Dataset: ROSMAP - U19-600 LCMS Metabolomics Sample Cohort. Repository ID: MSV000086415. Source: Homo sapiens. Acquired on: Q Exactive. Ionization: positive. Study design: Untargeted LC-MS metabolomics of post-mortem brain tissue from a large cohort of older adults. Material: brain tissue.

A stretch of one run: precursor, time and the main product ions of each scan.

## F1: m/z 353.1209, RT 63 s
Mass	Abundance
353.1207	100
130.0654	11
120.0809	9
86.0969	8
308.9001	8
134.0270	8
223.0752	6
218.7834	5

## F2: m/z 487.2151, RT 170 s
Mass	Abundance
487.2153	100
335.0947	11
86.0971	9
70.0659	8
72.0816	7
477.5354	6
313.1560	5
129.1023	5
414.3136	5
242.9769	5
141.0879	5
210.1098	5
214.1372	5
258.2404	5
143.8693	4
290.6853	4
77.1046	4

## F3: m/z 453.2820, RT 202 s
Mass	Abundance
453.2819	100
333.0627	10
435.2711	9
83.0496	7
365.2322	7
414.3679	6
160.0212	5
80.9263	5
57.8994	5
165.0913	5

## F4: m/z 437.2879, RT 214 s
Mass	Abundance
437.2883	100
149.0237	9
416.1984	8
250.3003	7
376.2274	7
180.1974	7
149.1151	6
280.9724	6
162.0092	6
130.8746	6
107.0865	6
64.0534	6
134.9002	6

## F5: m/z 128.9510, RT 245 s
Mass	Abundance
87.0046	100
113.9640	74
112.9671	16
96.0098	12
77.9995	10
86.0070	8
97.0081	5
111.9688	5
84.0450	4

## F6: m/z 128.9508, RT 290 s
Mass	Abundance
87.0046	100
113.9640	74
112.9671	21
96.0098	11
77.9994	10
86.0070	7
98.0141	7

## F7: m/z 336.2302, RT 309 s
Mass	Abundance
336.2299	100
80.9485	82
91.8878	54
90.9773	41
132.0583	28
200.9745	27
211.0104	26
65.0140	25
71.9162	25
111.0490	24
76.0246	23

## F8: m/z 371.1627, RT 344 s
Mass	Abundance
371.1627	100
90.9772	67
158.9643	9
65.9116	6
351.4244	6
196.9558	6
114.0200	5
272.2981	5
90.8989	5
66.0662	5
51.0506	5

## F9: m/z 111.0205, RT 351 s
Mass	Abundance
87.0046	100
88.0048	80
97.0100	44
89.0025	34
98.0077	13
96.0098	12
77.9994	8
72.9378	5

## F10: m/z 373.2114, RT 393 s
Mass	Abundance
90.9771	100
373.2120	39
158.9643	12
243.2346	8
356.7183	7
326.8630	7
63.9207	7
193.1713	7
72.0053	6

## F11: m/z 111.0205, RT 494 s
Mass	Abundance
88.0048	100
97.0100	49
89.0025	44
98.0077	25
69.0454	12
70.0658	8

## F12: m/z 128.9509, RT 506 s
Mass	Abundance
87.0046	100
113.9639	81
77.9994	14
96.0098	7
86.0069	7
111.9687	6
